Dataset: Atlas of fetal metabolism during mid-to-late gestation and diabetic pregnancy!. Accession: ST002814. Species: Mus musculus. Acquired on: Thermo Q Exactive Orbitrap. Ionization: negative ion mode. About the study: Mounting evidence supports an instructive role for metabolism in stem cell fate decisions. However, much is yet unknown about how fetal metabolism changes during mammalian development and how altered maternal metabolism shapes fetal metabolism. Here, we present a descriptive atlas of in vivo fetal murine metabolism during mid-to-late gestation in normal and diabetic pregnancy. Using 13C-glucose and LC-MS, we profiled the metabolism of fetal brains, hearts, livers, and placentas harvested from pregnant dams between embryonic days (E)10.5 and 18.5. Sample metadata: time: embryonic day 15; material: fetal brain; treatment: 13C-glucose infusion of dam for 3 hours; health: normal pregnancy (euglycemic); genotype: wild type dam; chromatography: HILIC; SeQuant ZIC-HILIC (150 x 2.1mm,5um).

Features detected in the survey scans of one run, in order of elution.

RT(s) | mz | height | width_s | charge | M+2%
273 | 168.0572 | 2.0e4 | 48 | - | -
273 | 117.0379 | 1.6e4 | 26 | - | -
276 | 92.0240 | 2.0e5 | 32 | - | -
276 | 372.1039 | 1.3e5 | 16 | 1 | -
276 | 270.1012 | 9.7e4 | 32 | - | -
276 | 196.0716 | 7.9e4 | 29 | - | -
276 | 348.0902 | 7.8e4 | 36 | - | -
276 | 169.0163 | 7.3e4 | 26 | - | -
276 | 160.1240 | 6.7e4 | 32 | - | -
276 | 130.1267 | 5.9e4 | 25 | - | -
276 | 170.1002 | 5.5e4 | 54 | - | -
276 | 325.9665 | 4.8e4 | 16 | - | -
276 | 197.0210 | 3.3e4 | 32 | - | -
276 | 130.0924 | 3.1e4 | 29 | - | -
276 | 94.9547 | 2.8e4 | 51 | - | -
276 | 286.0901 | 2.8e4 | 26 | - | -
276 | 350.0971 | 2.6e4 | 32 | - | -
276 | 226.0743 | 2.3e4 | 19 | - | -
276 | 230.9853 | 1.9e4 | 39 | - | -
276 | 159.0286 | 1.9e4 | 64 | - | -
276 | 211.1078 | 1.9e4 | 45 | - | -
276 | 297.1521 | 1.6e4 | 75 | - | -
280 | 264.1082 | 2.2e5 | 35 | 1 | -
280 | 158.1172 | 2.1e5 | 35 | 1 | -
280 | 322.1133 | 1.1e5 | 29 | - | -
280 | 144.9740 | 8.2e4 | 51 | - | -
280 | 266.1149 | 8.2e4 | 35 | - | -
280 | 204.1141 | 8.0e4 | 32 | - | -
280 | 301.9996 | 6.7e4 | 51 | - | -
280 | 131.0829 | 4.1e4 | 39 | - | -
280 | 130.0650 | 2.7e4 | 26 | - | -
280 | 173.9830 | 2.6e4 | 19 | - | -
280 | 160.9480 | 2.4e4 | 54 | - | -
280 | 159.0762 | 2.3e4 | 29 | - | -
280 | 142.0859 | 1.9e4 | 35 | - | -
283 | 130.1022 | 1.2e5 | 26 | - | -
283 | 131.0440 | 9.5e4 | 32 | - | -
283 | 130.0819 | 7.2e4 | 22 | - | -
283 | 179.0654 | 5.0e4 | 32 | - | -
283 | 411.1259 | 4.7e4 | 29 | - | -
283 | 132.0473 | 3.7e4 | 28 | - | -
283 | 184.0968 | 3.4e4 | 28 | - | -
283 | 308.0724 | 3.3e4 | 32 | - | -
283 | 201.1120 | 2.9e4 | 38 | - | -
283 | 150.0158 | 2.8e4 | 28 | - | -
283 | 130.0760 | 2.8e4 | 29 | - | -
283 | 231.0977 | 2.6e4 | 35 | - | -
283 | 386.1196 | 2.3e4 | 31 | - | -
283 | 182.9455 | 2.3e4 | 50 | - | -
286 | 130.0709 | 1.0e5 | 32 | - | -
286 | 235.9527 | 8.1e4 | 34 | - | -
286 | 130.0809 | 7.4e4 | 29 | - | -
286 | 280.0778 | 5.9e4 | 19 | - | -
286 | 146.9646 | 4.8e4 | 13 | - | -
286 | 130.1062 | 2.9e4 | 39 | - | -
286 | 273.0757 | 2.7e4 | 28 | - | -
286 | 148.0494 | 2.7e4 | 28 | - | -
286 | 444.1973 | 2.3e4 | 19 | - | -
286 | 381.1875 | 2.2e4 | 19 | - | -
286 | 94.9914 | 1.9e4 | 29 | - | -
286 | 105.0453 | 1.7e4 | 19 | - | -
286 | 128.0290 | 1.7e4 | 16 | - | -
286 | 329.1233 | 1.4e4 | 31 | - | -
286 | 265.0856 | 1.4e4 | 13 | - | -
289 | 176.0552 | 1.3e5 | 32 | 1 | 15
289 | 236.0040 | 1.2e5 | 34 | - | -
289 | 113.0253 | 6.3e4 | 28 | - | -
289 | 280.0853 | 4.2e4 | 32 | - | -
289 | 250.0673 | 4.1e4 | 22 | - | -
289 | 296.0728 | 3.2e4 | 22 | - | -
289 | 136.0059 | 2.7e4 | 22 | - | -
289 | 130.0132 | 1.9e4 | 22 | - | -
289 | 339.1220 | 1.5e4 | 19 | - | -
292 | 157.0152 | 1.9e5 | 25 | - | -
292 | 112.0219 | 1.5e5 | 31 | - | -
292 | 182.9351 | 1.1e5 | 38 | - | -
292 | 244.0308 | 1.1e5 | 16 | - | -
292 | 130.0690 | 9.7e4 | 28 | - | -
292 | 158.0185 | 9.6e4 | 22 | - | -
292 | 253.0493 | 9.5e4 | 28 | - | -
292 | 182.9877 | 8.7e4 | 16 | - | -
292 | 342.1218 | 7.4e4 | 16 | - | -
292 | 392.1122 | 6.3e4 | 19 | - | -
292 | 148.0897 | 6.1e4 | 13 | - | -
292 | 118.0495 | 5.3e4 | 60 | - | -
292 | 148.0609 | 4.9e4 | 19 | - | -
292 | 283.1326 | 4.5e4 | 28 | - | -
292 | 148.0361 | 3.5e4 | 22 | - | -
292 | 284.0816 | 3.5e4 | 16 | - | -
292 | 233.0770 | 2.8e4 | 22 | - | -
292 | 128.0179 | 2.7e4 | 22 | - | -
292 | 159.0219 | 2.7e4 | 19 | - | -
292 | 93.0163 | 2.7e4 | 279 | - | -
292 | 154.0608 | 2.1e4 | 45 | - | -
292 | 114.0286 | 2.0e4 | 19 | - | -
292 | 447.2081 | 1.9e4 | 28 | - | -
292 | 325.1131 | 1.7e4 | 19 | - | -
292 | 384.1513 | 1.6e4 | 16 | - | -
292 | 185.0443 | 1.5e4 | 44 | - | -
292 | 388.1350 | 1.3e4 | 16 | - | -
295 | 150.0381 | 2.3e5 | 22 | - | -
295 | 322.0079 | 1.8e5 | 22 | - | -
295 | 188.0352 | 8.0e4 | 22 | - | -
295 | 148.0227 | 7.5e4 | 19 | - | -
295 | 147.9939 | 5.8e4 | 19 | - | -
295 | 130.1007 | 5.3e4 | 31 | - | -
295 | 319.0760 | 4.3e4 | 16 | - | -
295 | 100.0390 | 4.1e4 | 31 | - | -
295 | 265.1223 | 4.1e4 | 16 | - | -
295 | 189.0869 | 4.0e4 | 25 | - | -
295 | 127.0499 | 3.8e4 | 22 | - | -
295 | 317.0997 | 3.8e4 | 25 | - | -
295 | 232.0252 | 3.7e4 | 22 | - | -
295 | 184.9319 | 3.7e4 | 101 | - | -
295 | 166.0296 | 3.2e4 | 54 | - | -
295 | 134.0809 | 2.8e4 | 28 | - | -
295 | 94.9690 | 2.8e4 | 54 | - | -
295 | 209.0404 | 2.6e4 | 19 | - | -
295 | 185.0919 | 2.3e4 | 32 | - | -
295 | 324.0042 | 2.3e4 | 12 | - | -
295 | 212.0587 | 1.9e4 | 16 | - | -
295 | 166.0458 | 1.8e4 | 38 | - | -
295 | 138.9862 | 1.7e4 | 41 | - | -
295 | 118.0405 | 1.7e4 | 16 | - | -
295 | 134.9718 | 1.6e4 | 22 | - | -
295 | 166.0648 | 1.6e4 | 81 | - | -
295 | 95.0237 | 1.6e4 | 19 | - | -
298 | 145.9975 | 5.8e4 | 19 | - | -
298 | 390.1145 | 5.5e4 | 19 | - | -
298 | 406.1973 | 3.8e4 | 19 | - | -
298 | 146.0506 | 3.8e4 | 16 | - | -
298 | 182.9295 | 3.6e4 | 63 | - | -
298 | 418.1820 | 2.8e4 | 41 | - | -
298 | 359.1308 | 2.3e4 | 13 | - | -
298 | 82.0284 | 2.2e4 | 22 | - | -
298 | 153.0293 | 2.2e4 | 19 | - | -
298 | 390.1327 | 2.2e4 | 25 | - | -
298 | 288.0577 | 1.9e4 | 25 | - | -
298 | 84.0439 | 1.7e4 | 16 | - | -
298 | 197.9568 | 1.6e4 | 34 | - | -
298 | 206.0333 | 1.4e4 | 12 | - | -
298 | 173.0808 | 1.4e4 | 22 | - | -
298 | 215.1027 | 1.4e4 | 19 | - | -
298 | 185.1536 | 1.3e4 | 34 | - | -
302 | 195.0433 | 1.8e5 | 25 | 1 | 12
302 | 74.0233 | 1.3e5 | 25 | - | -
302 | 320.0102 | 1.3e5 | 19 | - | -
302 | 98.0233 | 7.8e4 | 46 | - | -
302 | 198.0536 | 6.5e4 | 22 | - | -
302 | 148.0629 | 5.7e4 | 19 | - | -
302 | 293.0984 | 4.9e4 | 16 | - | -
302 | 104.0339 | 4.7e4 | 25 | - | -
302 | 139.0135 | 4.4e4 | 25 | - | -
302 | 168.0266 | 3.5e4 | 22 | - | -
302 | 182.0116 | 3.3e4 | 25 | - | -
302 | 147.0416 | 2.6e4 | 12 | - | -
302 | 317.9944 | 2.1e4 | 16 | - | -
302 | 231.0225 | 1.9e4 | 16 | - | -
302 | 112.0390 | 1.5e4 | 19 | - | -
302 | 143.0448 | 1.5e4 | 19 | - | -
302 | 317.0781 | 1.2e4 | 16 | - | -
305 | 225.0635 | 2.2e5 | 19 | 1 | -
305 | 320.1606 | 1.5e5 | 19 | 1 | -
305 | 414.1694 | 1.3e5 | 22 | 1 | -
305 | 146.0633 | 9.5e4 | 19 | - | -
305 | 146.0908 | 6.0e4 | 16 | - | -
305 | 429.1527 | 4.3e4 | 16 | - | -
305 | 337.0875 | 3.4e4 | 19 | - | -
305 | 209.0229 | 3.3e4 | 19 | - | -
305 | 404.1664 | 3.3e4 | 56 | - | -
305 | 265.0564 | 3.3e4 | 16 | - | -
305 | 377.0470 | 3.1e4 | 12 | - | -
305 | 210.0431 | 3.1e4 | 25 | - | -
305 | 241.0376 | 2.8e4 | 16 | - | -
305 | 116.0491 | 2.7e4 | 28 | - | -
305 | 203.0490 | 2.7e4 | 25 | - | -
305 | 357.1328 | 2.4e4 | 19 | - | -
305 | 253.0307 | 2.4e4 | 34 | - | -
305 | 407.1712 | 2.3e4 | 12 | - | -
305 | 216.0980 | 2.2e4 | 22 | - | -
305 | 203.0915 | 2.1e4 | 16 | - | -
305 | 145.0604 | 2.1e4 | 34 | - | -
305 | 436.1509 | 2.0e4 | 12 | - | -
305 | 257.9239 | 1.8e4 | 38 | - | -
305 | 392.1250 | 1.7e4 | 12 | - | -
305 | 137.0231 | 1.6e4 | 25 | - | -
305 | 120.0369 | 1.6e4 | 22 | - | -
305 | 298.9128 | 1.3e4 | 19 | - | -
308 | 254.0147 | 1.9e5 | 16 | - | -
308 | 338.0721 | 1.7e5 | 16 | 1 | -
308 | 320.0613 | 6.2e4 | 19 | - | -
308 | 130.0496 | 5.8e4 | 50 | - | -
308 | 206.0764 | 5.5e4 | 19 | - | -
308 | 176.0011 | 5.1e4 | 22 | - | -
308 | 166.1098 | 2.8e4 | 138 | - | -
308 | 336.0566 | 2.5e4 | 16 | - | -
308 | 134.0267 | 2.1e4 | 12 | - | -
308 | 266.0622 | 2.0e4 | 16 | - | -
308 | 182.0559 | 1.6e4 | 22 | - | -
308 | 171.0400 | 1.6e4 | 25 | - | -
311 | 136.0390 | 1.8e5 | 28 | 1 | -
311 | 298.9557 | 1.0e5 | 16 | - | -
311 | 154.0495 | 5.5e4 | 28 | - | -
311 | 126.9036 | 4.8e4 | 22 | - | -
311 | 125.0049 | 3.8e4 | 16 | - | -
311 | 125.0271 | 3.5e4 | 19 | - | -
311 | 203.1585 | 2.5e4 | 22 | - | -
311 | 336.0778 | 2.3e4 | 12 | - | -
311 | 125.9894 | 2.0e4 | 15 | - | -
311 | 204.0790 | 1.7e4 | 19 | - | -
311 | 85.0029 | 1.2e4 | 37 | - | -
314 | 346.0899 | 1.2e5 | 15 | - | -
314 | 425.1088 | 8.9e4 | 22 | - | -
314 | 344.0743 | 8.7e4 | 15 | - | -
314 | 387.1166 | 5.5e4 | 13 | - | -
314 | 347.0175 | 4.7e4 | 25 | - | -
314 | 315.0383 | 4.0e4 | 13 | - | -
314 | 437.1682 | 3.3e4 | 22 | - | -
314 | 199.0139 | 3.2e4 | 28 | - | -
314 | 299.0071 | 3.2e4 | 19 | - | -
314 | 180.0325 | 3.1e4 | 25 | - | -
314 | 121.0492 | 2.8e4 | 22 | - | -
314 | 316.1160 | 2.5e4 | 16 | - | -
314 | 348.0965 | 2.4e4 | 13 | - | -
314 | 346.0802 | 2.3e4 | 15 | - | -
314 | 368.0717 | 2.3e4 | 13 | - | -
314 | 94.9914 | 2.1e4 | 28 | - | -
314 | 185.0208 | 1.8e4 | 22 | - | -
314 | 264.0871 | 1.7e4 | 15 | - | -
317 | 389.0838 | 2.3e5 | 19 | - | -
317 | 317.0175 | 1.9e5 | 28 | 1 | -
317 | 403.1112 | 1.2e5 | 15 | 1 | -
317 | 380.9878 | 1.2e5 | 37 | - | -
317 | 373.0531 | 1.0e5 | 47 | - | -
317 | 80.9728 | 1.0e5 | 13 | - | -
317 | 259.1294 | 9.7e4 | 31 | - | -
317 | 182.9545 | 8.7e4 | 141 | - | -
317 | 155.0448 | 8.4e4 | 34 | - | -
317 | 99.0072 | 8.2e4 | 25 | - | -
317 | 422.1425 | 6.8e4 | 22 | - | -
317 | 199.0780 | 4.1e4 | 28 | - | -
317 | 379.0146 | 3.7e4 | 40 | - | -
317 | 182.9466 | 2.3e4 | 37 | - | -
317 | 184.9534 | 2.1e4 | 19 | - | -
317 | 516.1601 | 2.0e4 | 12 | - | -
317 | 355.0902 | 1.8e4 | 15 | - | -
317 | 137.0342 | 1.7e4 | 47 | - | -
317 | 200.0020 | 1.7e4 | 106 | - | -
317 | 134.9597 | 1.7e4 | 65 | - | -
320 | 199.0289 | 2.3e5 | 28 | - | -
320 | 390.0794 | 1.8e5 | 40 | 1 | -
320 | 198.9644 | 1.7e5 | 34 | - | -
320 | 225.0331 | 1.3e5 | 31 | - | -
320 | 477.0586 | 1.1e5 | 15 | - | -
320 | 199.0242 | 1.1e5 | 28 | - | -
320 | 265.0089 | 9.4e4 | 37 | - | -
320 | 406.0716 | 8.0e4 | 18 | - | -
320 | 363.1054 | 7.3e4 | 28 | - | -
320 | 199.0555 | 5.8e4 | 28 | - | -
320 | 199.0214 | 5.2e4 | 25 | - | -
320 | 437.0384 | 4.5e4 | 28 | - | -
320 | 224.0370 | 3.5e4 | 28 | - | -
320 | 493.0214 | 3.0e4 | 15 | - | -
320 | 105.0543 | 2.5e4 | 125 | - | -
320 | 389.2516 | 2.4e4 | 18 | - | -
320 | 277.0142 | 2.3e4 | 25 | - | -
320 | 397.0341 | 2.2e4 | 22 | - | -
320 | 228.2042 | 1.5e4 | 43 | - | -
323 | 503.0549 | 1.1e5 | 18 | - | -
323 | 298.9625 | 1.0e5 | 19 | - | -
323 | 302.0144 | 8.7e4 | 31 | - | -
323 | 443.0456 | 6.4e4 | 31 | - | -
323 | 399.2929 | 5.3e4 | 18 | - | -
323 | 429.0490 | 5.2e4 | 28 | - | -
323 | 236.9926 | 4.4e4 | 34 | - | -
323 | 203.0296 | 4.2e4 | 22 | - | -
323 | 629.0943 | 4.0e4 | 22 | - | -
323 | 78.9571 | 3.8e4 | 18 | - | -
323 | 511.0406 | 3.3e4 | 18 | - | -
323 | 425.0782 | 3.3e4 | 18 | - | -
323 | 239.0167 | 3.2e4 | 31 | - | -
323 | 599.1263 | 3.0e4 | 12 | - | -
323 | 502.0588 | 2.8e4 | 18 | - | -
323 | 297.0139 | 2.8e4 | 31 | - | -
323 | 607.1120 | 2.5e4 | 15 | - | -
323 | 832.1946 | 2.5e4 | 22 | - | -
323 | 637.0789 | 2.4e4 | 15 | - | -
323 | 821.1486 | 2.3e4 | 12 | - | -
323 | 99.7709 | 2.1e4 | 12 | - | -
323 | 381.0667 | 1.9e4 | 25 | - | -
323 | 216.0140 | 1.3e4 | 37 | - | -
326 | 199.0443 | 1.2e5 | 34 | - | -
326 | 399.0508 | 1.2e5 | 22 | - | -
326 | 610.1688 | 1.1e5 | 22 | - | -
326 | 192.0322 | 1.0e5 | 56 | - | -
326 | 146.0808 | 8.6e4 | 34 | - | -
326 | 182.9712 | 8.3e4 | 445 | - | -
326 | 643.0906 | 7.3e4 | 22 | - | -
326 | 442.1223 | 6.8e4 | 28 | - | -
326 | 632.1512 | 6.0e4 | 28 | - | -
326 | 158.0275 | 5.2e4 | 31 | - | -
326 | 199.0171 | 4.3e4 | 19 | - | -
326 | 110.0345 | 4.2e4 | 31 | - | -
326 | 293.1138 | 4.0e4 | 28 | - | -
326 | 199.0598 | 3.4e4 | 34 | - | -
326 | 843.1304 | 2.1e4 | 12 | - | -
326 | 391.2690 | 2.1e4 | 25 | - | -
326 | 495.0370 | 1.7e4 | 19 | - | -
326 | 226.9533 | 1.6e4 | 19 | - | -
326 | 127.0387 | 1.2e4 | 37 | - | -
329 | 157.0242 | 8.8e4 | 31 | - | -
329 | 393.1160 | 4.1e4 | 28 | - | -
329 | 261.0056 | 3.8e4 | 22 | - | -
329 | 398.0533 | 3.7e4 | 19 | - | -
329 | 390.0359 | 3.2e4 | 12 | - | -
329 | 254.9946 | 3.0e4 | 34 | - | -
329 | 357.0697 | 2.9e4 | 19 | - | -
329 | 581.0319 | 2.4e4 | 19 | - | -
329 | 191.0338 | 2.1e4 | 22 | - | -
329 | 621.2118 | 1.7e4 | 25 | - | -
329 | 114.9567 | 1.6e4 | 122 | - | -
329 | 464.1037 | 1.5e4 | 22 | - | -
332 | 391.0322 | 1.4e5 | 16 | - | -
332 | 413.0459 | 4.5e4 | 25 | - | -
332 | 373.1007 | 4.2e4 | 19 | - | -
332 | 359.0748 | 3.9e4 | 25 | - | -
332 | 369.0599 | 2.8e4 | 19 | - | -
332 | 94.9915 | 2.8e4 | 19 | - | -
332 | 411.0300 | 2.6e4 | 34 | - | -
332 | 193.0356 | 2.6e4 | 25 | - | -
332 | 217.0148 | 2.5e4 | 28 | - | -
332 | 603.0140 | 1.9e4 | 25 | - | -
332 | 389.0155 | 1.8e4 | 12 | - | -
332 | 127.0750 | 1.6e4 | 40 | - | -
332 | 129.9989 | 1.5e4 | 53 | - | -
336 | 351.0702 | 1.4e5 | 22 | - | -
336 | 171.0650 | 1.2e5 | 37 | - | -
336 | 190.9908 | 1.0e5 | 19 | - | -
336 | 420.1266 | 8.7e4 | 40 | - | -
336 | 450.9790 | 7.7e4 | 40 | - | -
336 | 191.0259 | 5.5e4 | 50 | - | -
336 | 261.0116 | 5.1e4 | 37 | - | -
336 | 129.0230 | 3.7e4 | 41 | - | -
336 | 191.0541 | 3.3e4 | 22 | - | -
336 | 379.9914 | 2.9e4 | 34 | - | -
336 | 402.1064 | 2.7e4 | 25 | - | -
336 | 113.0342 | 2.7e4 | 37 | - | -
336 | 465.0878 | 2.3e4 | 13 | - | -
336 | 129.0219 | 2.3e4 | 56 | - | -
336 | 510.9577 | 1.9e4 | 28 | - | -
336 | 451.0920 | 1.8e4 | 16 | - | -
336 | 326.9832 | 1.8e4 | 31 | - | -
336 | 164.9537 | 1.7e4 | 25 | - | -
336 | 514.0977 | 1.7e4 | 31 | - | -
336 | 308.0983 | 1.5e4 | 22 | - | -
336 | 318.9957 | 1.5e4 | 34 | - | -
336 | 379.0999 | 1.4e4 | 19 | - | -
336 | 453.1647 | 1.2e4 | 22 | - | -
336 | 80.0103 | 1.2e4 | 19 | - | -
339 | 190.9500 | 9.1e4 | 31 | - | -
339 | 433.1218 | 8.9e4 | 19 | - | -
339 | 435.0882 | 7.7e4 | 25 | - | -
339 | 116.0564 | 7.0e4 | 19 | - | -
339 | 116.0381 | 5.5e4 | 25 | - | -
339 | 129.0021 | 5.4e4 | 22 | - | -
339 | 388.0805 | 5.0e4 | 37 | - | -
339 | 213.0008 | 4.0e4 | 28 | - | -
339 | 450.9469 | 2.3e4 | 32 | - | -
339 | 305.0008 | 2.3e4 | 31 | - | -
339 | 324.9924 | 2.0e4 | 31 | - | -
339 | 432.1062 | 1.9e4 | 19 | - | -
339 | 395.0348 | 1.8e4 | 25 | - | -
339 | 381.9885 | 1.7e4 | 31 | - | -
339 | 236.0591 | 1.6e4 | 19 | - | -
339 | 349.0517 | 1.4e4 | 22 | - | -
342 | 173.0555 | 2.2e5 | 31 | 1 | 12
342 | 152.9944 | 1.5e5 | 32 | - | -
342 | 371.9735 | 7.3e4 | 41 | - | -
342 | 150.0408 | 7.2e4 | 32 | - | -
342 | 233.0771 | 7.1e4 | 29 | - | -
342 | 190.9878 | 7.0e4 | 19 | - | -
342 | 116.0367 | 6.1e4 | 25 | - | -
342 | 187.0962 | 5.9e4 | 28 | - | -
342 | 116.0837 | 5.7e4 | 28 | - | -
342 | 364.9841 | 5.5e4 | 38 | - | -
342 | 128.9797 | 5.3e4 | 32 | - | -
342 | 343.0523 | 3.8e4 | 25 | - | -
342 | 143.0449 | 3.5e4 | 25 | - | -
342 | 265.0436 | 3.4e4 | 32 | - | -
342 | 433.1925 | 3.0e4 | 22 | - | -
342 | 264.0595 | 2.9e4 | 34 | - | -
342 | 94.9546 | 2.6e4 | 88 | - | -
342 | 184.9514 | 2.5e4 | 73 | - | -
342 | 190.9824 | 2.5e4 | 34 | - | -
342 | 412.1085 | 2.3e4 | 38 | - | -
342 | 137.0262 | 2.2e4 | 69 | - | -
342 | 159.0289 | 2.0e4 | 44 | - | -
342 | 454.1490 | 1.8e4 | 12 | - | -
342 | 392.1665 | 1.8e4 | 12 | - | -
342 | 116.0533 | 1.6e4 | 16 | - | -
